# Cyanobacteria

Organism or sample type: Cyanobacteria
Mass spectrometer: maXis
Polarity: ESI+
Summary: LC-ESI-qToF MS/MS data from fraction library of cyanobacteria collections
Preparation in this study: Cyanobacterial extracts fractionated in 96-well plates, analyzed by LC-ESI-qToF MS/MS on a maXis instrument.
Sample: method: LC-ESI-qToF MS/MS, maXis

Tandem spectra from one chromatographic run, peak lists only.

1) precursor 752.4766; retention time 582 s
LARGE, over 30% at m/z 752.472 709.378.
MEDIUM, 10 to 30% at m/z 710.385 749.513 712.384 563.351 537.351 564.363 230.993 711.385.

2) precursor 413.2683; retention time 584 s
LARGE, over 30% at m/z 413.266 410.468.
MEDIUM, 10 to 30% at m/z 411.472 411.308.
SMALL, up to 10% at m/z 371.165 144.098 302.832 345.906 259.159 302.122.

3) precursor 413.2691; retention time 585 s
LARGE, over 30% at m/z 413.266.
MEDIUM, 10 to 30% at m/z 410.468 411.476 411.308.
SMALL, up to 10% at m/z 371.165 384.726 168.935 173.080 311.299 335.806.

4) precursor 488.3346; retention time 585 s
LARGE, over 30% at m/z 488.330.
SMALL, up to 10% at m/z 486.353 148.001 232.125 193.159 298.167 307.901 486.281 144.079 175.956.

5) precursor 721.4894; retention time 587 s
LARGE, over 30% at m/z 721.482.
SMALL, up to 10% at m/z 719.515 718.814 719.467 427.258 362.934 718.721 533.372 149.129 263.321.

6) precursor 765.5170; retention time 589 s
LARGE, over 30% at m/z 763.494 765.508.
MEDIUM, 10 to 30% at m/z 495.292.
SMALL, up to 10% at m/z 226.950 496.296 511.290 509.277 473.309 497.306 223.213.

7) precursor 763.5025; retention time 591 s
LARGE, over 30% at m/z 763.496.
MEDIUM, 10 to 30% at m/z 495.291.
SMALL, up to 10% at m/z 496.300 311.258 510.264 511.289 761.528 313.262 509.272 621.883.

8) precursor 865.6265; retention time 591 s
LARGE, over 30% at m/z 865.625.
MEDIUM, 10 to 30% at m/z 226.948 863.578.
SMALL, up to 10% at m/z 137.098 862.516 299.199 311.126 480.556 431.200 214.133.

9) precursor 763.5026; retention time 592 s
LARGE, over 30% at m/z 763.496.
MEDIUM, 10 to 30% at m/z 495.294.
SMALL, up to 10% at m/z 496.295 511.283 311.265 583.402 226.950 89.021 121.110 242.920.

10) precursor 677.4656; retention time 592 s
LARGE, over 30% at m/z 677.459.
SMALL, up to 10% at m/z 675.473 226.969 366.927 507.748 573.343 640.909 226.945 344.157 464.755.

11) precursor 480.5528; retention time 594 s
LARGE, over 30% at m/z 480.551.
MEDIUM, 10 to 30% at m/z 413.259 414.269 109.115.
SMALL, up to 10% at m/z 254.290 412.934 381.294 279.155 145.878 282.306.

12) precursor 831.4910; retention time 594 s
LARGE, over 30% at m/z 763.496 764.500 765.503.
SMALL, up to 10% at m/z 536.289 291.199 551.198 766.578 235.792 392.288 516.986.

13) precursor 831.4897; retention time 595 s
LARGE, over 30% at m/z 763.492 764.498.
MEDIUM, 10 to 30% at m/z 765.506 495.295 509.265 226.952 414.269 237.228 570.980 763.670.

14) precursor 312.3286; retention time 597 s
LARGE, over 30% at m/z 312.325.
SMALL, up to 10% at m/z 310.317 184.894 245.108 198.018 310.129 107.966 198.867 214.214 272.298.

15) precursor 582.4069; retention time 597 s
LARGE, over 30% at m/z 582.400.
SMALL, up to 10% at m/z 579.917 330.749 226.958 272.702 561.447 311.255 565.501 252.874 577.294.

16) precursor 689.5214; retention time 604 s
LARGE, over 30% at m/z 689.513.
MEDIUM, 10 to 30% at m/z 226.945 352.802 299.151 142.937 361.341 430.936.
SMALL, up to 10% at m/z 687.928 187.163 686.504.

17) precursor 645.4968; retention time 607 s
LARGE, over 30% at m/z 645.492.
MEDIUM, 10 to 30% at m/z 226.947 442.872.
SMALL, up to 10% at m/z 444.870 305.173 303.134 577.391 305.132 307.232 426.745.

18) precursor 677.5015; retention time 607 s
LARGE, over 30% at m/z 677.497 338.341.
MEDIUM, 10 to 30% at m/z 339.344 675.476.
SMALL, up to 10% at m/z 339.258 177.168 442.870 283.284 608.876 72.918.

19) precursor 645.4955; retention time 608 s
LARGE, over 30% at m/z 645.495.
MEDIUM, 10 to 30% at m/z 226.948 643.440 430.921.
SMALL, up to 10% at m/z 306.899 643.326 375.917 371.162 185.124 283.264.

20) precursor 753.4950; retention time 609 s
LARGE, over 30% at m/z 413.265 414.273 710.377 711.377.
MEDIUM, 10 to 30% at m/z 753.491 709.378 301.140 713.388 712.384 709.452.

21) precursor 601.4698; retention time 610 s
LARGE, over 30% at m/z 601.465.
SMALL, up to 10% at m/z 263.125 226.946 242.966 253.190 327.198 599.412 398.473 547.798 214.156.

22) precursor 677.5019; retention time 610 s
LARGE, over 30% at m/z 677.496 338.341.
MEDIUM, 10 to 30% at m/z 339.344 675.474.
SMALL, up to 10% at m/z 303.301 540.885 321.314 163.152 153.128 229.784.

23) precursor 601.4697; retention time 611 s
LARGE, over 30% at m/z 601.465.
SMALL, up to 10% at m/z 263.126 226.950 599.456 158.969 362.927 264.127 599.367 510.474 565.280.

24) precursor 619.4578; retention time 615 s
LARGE, over 30% at m/z 619.453.
MEDIUM, 10 to 30% at m/z 617.435.
SMALL, up to 10% at m/z 582.404 226.967 581.900 243.954 279.216 279.126 172.074 563.551.

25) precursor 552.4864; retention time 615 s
LARGE, over 30% at m/z 536.468 535.453 142.936 552.480 504.275 113.134 537.489 343.933 358.141 130.022.

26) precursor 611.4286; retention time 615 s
LARGE, over 30% at m/z 611.425.
SMALL, up to 10% at m/z 590.244 277.145 567.716 273.151 510.367 599.319 608.941 576.383 243.106.

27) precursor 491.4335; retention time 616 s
LARGE, over 30% at m/z 489.298 239.146 360.313 240.272 255.087 133.087 471.830 361.349 135.078 177.109.

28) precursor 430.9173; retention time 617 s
LARGE, over 30% at m/z 226.952.
MEDIUM, 10 to 30% at m/z 429.312 158.964 362.923 227.956.
SMALL, up to 10% at m/z 428.284 320.861 361.327 311.295 294.941.

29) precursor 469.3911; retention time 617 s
LARGE, over 30% at m/z 469.386.
MEDIUM, 10 to 30% at m/z 467.539 466.532.
SMALL, up to 10% at m/z 252.871 466.847 193.085 169.992 467.333 186.016 240.266.

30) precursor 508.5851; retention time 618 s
LARGE, over 30% at m/z 508.581.
MEDIUM, 10 to 30% at m/z 506.566 491.425 474.818 186.125 505.377 336.806 158.966 463.289 492.449.

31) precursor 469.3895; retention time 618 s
LARGE, over 30% at m/z 469.385.
MEDIUM, 10 to 30% at m/z 466.534.
SMALL, up to 10% at m/z 467.538 466.315 467.251 427.284 466.838 360.310 239.129 426.091.

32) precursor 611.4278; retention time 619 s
LARGE, over 30% at m/z 611.425.
SMALL, up to 10% at m/z 384.315 609.429 578.357 608.948 609.492 603.036 299.282 529.445 609.038.

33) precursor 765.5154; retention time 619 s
LARGE, over 30% at m/z 765.510 226.951 427.279.
MEDIUM, 10 to 30% at m/z 763.500 510.276 495.287 428.287 634.876 627.593 388.844.

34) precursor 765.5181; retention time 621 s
LARGE, over 30% at m/z 765.510 226.948 763.496.
MEDIUM, 10 to 30% at m/z 427.275 430.912 495.298 362.924 566.884.
SMALL, up to 10% at m/z 158.965 498.894.

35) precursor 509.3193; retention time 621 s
LARGE, over 30% at m/z 509.315 226.950.
MEDIUM, 10 to 30% at m/z 439.150 506.567 465.157 298.319 499.722 250.887 506.385 506.511.

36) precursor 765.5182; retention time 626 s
LARGE, over 30% at m/z 765.511.
MEDIUM, 10 to 30% at m/z 226.950 495.291 763.504.
SMALL, up to 10% at m/z 497.303 511.283 430.914 498.898 496.306 362.927.

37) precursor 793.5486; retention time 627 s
LARGE, over 30% at m/z 793.541 791.529.
MEDIUM, 10 to 30% at m/z 226.950 320.859 388.850 721.521 495.283 252.881.
SMALL, up to 10% at m/z 722.524 307.228.

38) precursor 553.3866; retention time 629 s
LARGE, over 30% at m/z 553.386 226.949 551.629 551.357 511.278 158.956 142.935 550.630 184.889 550.695.

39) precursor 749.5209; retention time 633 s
LARGE, over 30% at m/z 749.518.
MEDIUM, 10 to 30% at m/z 709.380 710.385 711.376 746.842 747.860.
SMALL, up to 10% at m/z 747.526 354.857 745.536 226.952.

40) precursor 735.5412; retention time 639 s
LARGE, over 30% at m/z 735.537.
MEDIUM, 10 to 30% at m/z 226.950 362.925 158.963 430.913.
SMALL, up to 10% at m/z 733.487 732.471 199.092 376.203 732.835.

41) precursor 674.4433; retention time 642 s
LARGE, over 30% at m/z 640.441 640.947 641.945 674.440.
MEDIUM, 10 to 30% at m/z 641.459 672.538 536.473 226.952 642.454 284.911.

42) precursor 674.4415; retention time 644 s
LARGE, over 30% at m/z 640.447 640.949 641.436.
MEDIUM, 10 to 30% at m/z 641.956 672.553 626.941 604.788 672.505 671.549 641.510.

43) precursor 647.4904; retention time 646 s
LARGE, over 30% at m/z 647.485.
SMALL, up to 10% at m/z 422.251 423.264 226.955 158.970 414.282 645.393 628.630 243.112 127.036.

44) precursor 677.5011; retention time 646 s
LARGE, over 30% at m/z 677.496.
MEDIUM, 10 to 30% at m/z 640.945 640.444 674.432.
SMALL, up to 10% at m/z 641.942 268.957 199.101 465.270 336.923 641.450.

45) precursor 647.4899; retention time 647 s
LARGE, over 30% at m/z 647.486.
SMALL, up to 10% at m/z 226.952 422.252 442.875 362.929 643.900 199.090 243.123 645.479 430.910.

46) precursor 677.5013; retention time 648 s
LARGE, over 30% at m/z 677.498.
MEDIUM, 10 to 30% at m/z 674.452 640.949 641.460 226.950 640.434.
SMALL, up to 10% at m/z 675.446 404.925 200.952 417.273.

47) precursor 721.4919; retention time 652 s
LARGE, over 30% at m/z 721.487.
MEDIUM, 10 to 30% at m/z 718.811 719.495 495.286 226.955.
SMALL, up to 10% at m/z 719.813 467.258 678.430 362.924 226.280.

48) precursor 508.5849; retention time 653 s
LARGE, over 30% at m/z 508.581.
MEDIUM, 10 to 30% at m/z 371.164 226.953 306.899 439.146 442.295 441.162 142.932 505.388 483.271.

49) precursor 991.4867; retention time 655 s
LARGE, over 30% at m/z 991.478.
MEDIUM, 10 to 30% at m/z 226.952 430.924.
SMALL, up to 10% at m/z 158.968 227.196 243.951 989.624 396.926 651.873 362.926.

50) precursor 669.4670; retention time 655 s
LARGE, over 30% at m/z 669.464.
MEDIUM, 10 to 30% at m/z 362.927 226.953 430.912 498.911 634.855 438.274 639.460.
SMALL, up to 10% at m/z 650.436 484.760.

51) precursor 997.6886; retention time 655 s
LARGE, over 30% at m/z 997.686.
MEDIUM, 10 to 30% at m/z 226.952 362.923 456.836 994.667 993.692.
SMALL, up to 10% at m/z 993.489 917.550 478.097 177.165.

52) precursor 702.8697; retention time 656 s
LARGE, over 30% at m/z 430.912 158.964 226.953 362.927.
MEDIUM, 10 to 30% at m/z 566.898 669.967 669.468 670.494 700.539 498.891.

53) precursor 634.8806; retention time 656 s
LARGE, over 30% at m/z 226.952 362.928 430.911 158.965.
MEDIUM, 10 to 30% at m/z 631.449 613.057 442.874 498.900 326.878 127.035.

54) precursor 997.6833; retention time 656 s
LARGE, over 30% at m/z 997.682.
MEDIUM, 10 to 30% at m/z 226.950 430.907 993.684 994.679 993.477.
SMALL, up to 10% at m/z 862.388 513.965 227.954 297.186.

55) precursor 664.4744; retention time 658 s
LARGE, over 30% at m/z 662.504 436.264 252.872 661.455 662.448 661.511 226.951 430.917 362.931 359.264.

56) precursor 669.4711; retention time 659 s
LARGE, over 30% at m/z 669.466.
SMALL, up to 10% at m/z 226.952 667.560 666.982 430.911 362.925 667.552 537.444 663.010 498.885.

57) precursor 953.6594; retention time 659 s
LARGE, over 30% at m/z 953.649.
MEDIUM, 10 to 30% at m/z 226.948 430.914 949.675.
SMALL, up to 10% at m/z 950.661 293.209 931.726 237.145 207.135 676.855.

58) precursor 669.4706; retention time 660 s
LARGE, over 30% at m/z 669.466.
SMALL, up to 10% at m/z 226.950 362.923 667.487 158.962 666.981 430.914 666.445 662.496 232.911.

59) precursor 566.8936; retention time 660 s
LARGE, over 30% at m/z 226.951 362.926 158.962.
MEDIUM, 10 to 30% at m/z 430.910 227.957 532.859 90.977 564.452 535.364 498.896.

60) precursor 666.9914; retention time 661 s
LARGE, over 30% at m/z 226.953 666.993 158.964 362.927 436.273 438.278 665.420 363.929 412.215 236.132.

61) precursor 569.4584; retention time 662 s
LARGE, over 30% at m/z 569.454 226.949 362.927 430.916.
MEDIUM, 10 to 30% at m/z 294.934 158.964 363.934.
SMALL, up to 10% at m/z 498.897 566.885 566.622.

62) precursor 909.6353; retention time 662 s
LARGE, over 30% at m/z 909.625 226.951.
MEDIUM, 10 to 30% at m/z 634.881 294.937 657.344 906.641 494.562 555.240 362.925 158.964.

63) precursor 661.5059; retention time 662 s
LARGE, over 30% at m/z 173.155 214.156 388.854 659.480 429.289 252.877 320.864 437.282 659.399 115.107.

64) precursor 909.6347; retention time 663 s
LARGE, over 30% at m/z 909.627.
MEDIUM, 10 to 30% at m/z 226.951 362.926.
SMALL, up to 10% at m/z 430.914 631.256 906.647 770.851 838.876 634.880 907.608.

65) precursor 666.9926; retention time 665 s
LARGE, over 30% at m/z 226.951 666.991 362.926 430.911 663.454 173.151 311.295 665.490 566.881 294.936.

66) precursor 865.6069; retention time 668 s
LARGE, over 30% at m/z 865.602.
SMALL, up to 10% at m/z 862.607 226.952 861.599 728.782 863.612 817.528 420.879 388.857 634.875.

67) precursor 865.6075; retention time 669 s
LARGE, over 30% at m/z 865.598.
SMALL, up to 10% at m/z 226.950 320.865 863.622 861.596 861.637 862.606 588.392 158.964 690.425.

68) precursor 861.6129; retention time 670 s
LARGE, over 30% at m/z 861.614 226.948 320.862 859.572 430.908 252.869 227.200 388.839 757.585 794.544.

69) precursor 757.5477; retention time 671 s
LARGE, over 30% at m/z 757.538.
MEDIUM, 10 to 30% at m/z 755.476 226.950 657.989 669.971 743.564 672.424 690.436 218.929 691.415.

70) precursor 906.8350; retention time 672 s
LARGE, over 30% at m/z 226.951.
MEDIUM, 10 to 30% at m/z 634.881 362.930 631.245 634.404 770.388 702.866 838.834 498.901 227.954.

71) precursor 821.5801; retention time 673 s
LARGE, over 30% at m/z 821.575.
SMALL, up to 10% at m/z 226.950 818.589 430.914 227.200 362.930 294.941 634.870 817.586 111.040.

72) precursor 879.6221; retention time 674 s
LARGE, over 30% at m/z 879.621.
MEDIUM, 10 to 30% at m/z 158.964.
SMALL, up to 10% at m/z 226.951 876.635 300.892 362.922 623.380 459.357 47.056 362.955.

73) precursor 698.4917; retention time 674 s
LARGE, over 30% at m/z 698.485 226.954 498.901.
MEDIUM, 10 to 30% at m/z 362.925 158.963 566.886 430.914 634.408 670.122 357.155.

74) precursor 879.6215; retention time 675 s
LARGE, over 30% at m/z 879.616.
MEDIUM, 10 to 30% at m/z 402.369 430.917 875.652 226.952 436.862 674.435.
SMALL, up to 10% at m/z 426.885 238.103 234.198.

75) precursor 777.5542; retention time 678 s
LARGE, over 30% at m/z 777.549.
SMALL, up to 10% at m/z 226.950 775.876 692.435 774.880 362.926 200.952 699.003 507.152 709.500.

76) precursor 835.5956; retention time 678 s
LARGE, over 30% at m/z 835.590 226.953 566.892.
MEDIUM, 10 to 30% at m/z 430.908 702.864 634.872 833.571 158.967 832.603 362.921.

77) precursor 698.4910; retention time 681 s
LARGE, over 30% at m/z 698.486.
MEDIUM, 10 to 30% at m/z 226.952.
SMALL, up to 10% at m/z 566.886 430.913 696.513 696.007 362.926 447.274 498.904 448.269.

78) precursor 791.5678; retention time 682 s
LARGE, over 30% at m/z 791.567.
SMALL, up to 10% at m/z 488.856 226.951 789.549 651.437 430.914 357.350 638.543 336.935 660.145.

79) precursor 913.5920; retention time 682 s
LARGE, over 30% at m/z 621.269 913.586 639.282 551.266.
MEDIUM, 10 to 30% at m/z 911.601 622.278 579.258 623.253 226.950 640.305.

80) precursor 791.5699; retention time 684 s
LARGE, over 30% at m/z 791.562.
MEDIUM, 10 to 30% at m/z 158.963 362.935 226.953 789.540 196.074 789.424.
SMALL, up to 10% at m/z 556.788 226.982 519.575.

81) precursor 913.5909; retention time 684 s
LARGE, over 30% at m/z 621.271 551.267 552.271 639.274 913.589 911.577 830.563 622.280 226.950 589.235.

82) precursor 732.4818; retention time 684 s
LARGE, over 30% at m/z 698.488 226.951 698.990 430.914.
MEDIUM, 10 to 30% at m/z 699.490 566.897 732.486 730.430 271.043 158.964.

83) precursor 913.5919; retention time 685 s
LARGE, over 30% at m/z 551.270 621.268 552.265 639.278 910.649 911.588 623.251 607.259.
MEDIUM, 10 to 30% at m/z 638.270 640.291.

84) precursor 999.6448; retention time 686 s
LARGE, over 30% at m/z 999.636 884.562.
MEDIUM, 10 to 30% at m/z 885.564 431.273 343.171 475.302 387.198 431.220 563.346 519.327.

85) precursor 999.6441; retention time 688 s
LARGE, over 30% at m/z 999.641 884.563 431.276 885.563.
MEDIUM, 10 to 30% at m/z 519.328 886.570 271.149 343.172 607.380 447.271.

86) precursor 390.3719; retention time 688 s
LARGE, over 30% at m/z 390.370.
SMALL, up to 10% at m/z 321.093 388.166 252.877 324.049 388.394 188.984 133.954 347.975 291.196.

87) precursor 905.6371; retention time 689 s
LARGE, over 30% at m/z 905.629 226.952.
MEDIUM, 10 to 30% at m/z 158.963 430.911 362.927 634.877.
SMALL, up to 10% at m/z 770.826 566.894 630.415 770.919.

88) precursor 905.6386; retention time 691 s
LARGE, over 30% at m/z 226.952 905.635.
MEDIUM, 10 to 30% at m/z 430.917 566.882 702.864 158.962 903.616 838.847 362.926 634.881.

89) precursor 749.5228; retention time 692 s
LARGE, over 30% at m/z 749.517 495.292.
MEDIUM, 10 to 30% at m/z 746.846.
SMALL, up to 10% at m/z 496.296 709.376 747.852 710.382 747.490 494.559 711.382.

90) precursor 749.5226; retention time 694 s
LARGE, over 30% at m/z 749.517.
MEDIUM, 10 to 30% at m/z 495.292 496.296.
SMALL, up to 10% at m/z 747.842 226.950 746.844 709.386 711.378 710.401 312.254.

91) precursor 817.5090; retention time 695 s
LARGE, over 30% at m/z 749.519 750.524.
MEDIUM, 10 to 30% at m/z 495.294 751.520 496.298.
SMALL, up to 10% at m/z 772.510 817.512 362.921 752.528 473.296.

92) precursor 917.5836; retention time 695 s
LARGE, over 30% at m/z 917.577 551.268 914.599 552.272 913.593 621.270 639.284.
MEDIUM, 10 to 30% at m/z 522.598 640.281 749.512.

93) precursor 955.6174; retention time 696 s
LARGE, over 30% at m/z 749.517 955.619.
MEDIUM, 10 to 30% at m/z 495.287 840.540 750.521 953.643 226.951 907.480 535.284 751.529.

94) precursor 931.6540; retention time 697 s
LARGE, over 30% at m/z 931.645.
MEDIUM, 10 to 30% at m/z 928.592.
SMALL, up to 10% at m/z 662.440 928.522 482.420 883.178 657.294 255.232 537.403 227.958.

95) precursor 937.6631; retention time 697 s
LARGE, over 30% at m/z 937.658.
MEDIUM, 10 to 30% at m/z 933.653 934.656 662.266 574.253 430.913 935.635 567.231 770.861.
SMALL, up to 10% at m/z 630.410.

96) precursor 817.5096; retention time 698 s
LARGE, over 30% at m/z 749.518 750.521.
MEDIUM, 10 to 30% at m/z 495.292 751.523.
SMALL, up to 10% at m/z 771.495 496.293 299.075 535.285 772.504.

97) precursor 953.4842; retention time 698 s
LARGE, over 30% at m/z 749.516 750.517 907.469.
MEDIUM, 10 to 30% at m/z 495.293 226.952 535.285 840.540 751.523 950.662 537.291.

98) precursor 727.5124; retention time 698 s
LARGE, over 30% at m/z 727.506 685.436 311.259 686.446.
MEDIUM, 10 to 30% at m/z 723.500 725.578 724.494 547.473 687.447 474.283.

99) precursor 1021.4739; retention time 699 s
LARGE, over 30% at m/z 749.514 750.522.
MEDIUM, 10 to 30% at m/z 495.293 751.519 976.467 299.200 535.281 536.289.
SMALL, up to 10% at m/z 772.504 1019.703.

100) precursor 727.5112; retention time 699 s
LARGE, over 30% at m/z 727.506 685.437.
MEDIUM, 10 to 30% at m/z 311.258 686.439 547.470.
SMALL, up to 10% at m/z 312.257 723.489 725.540 725.471 725.581.
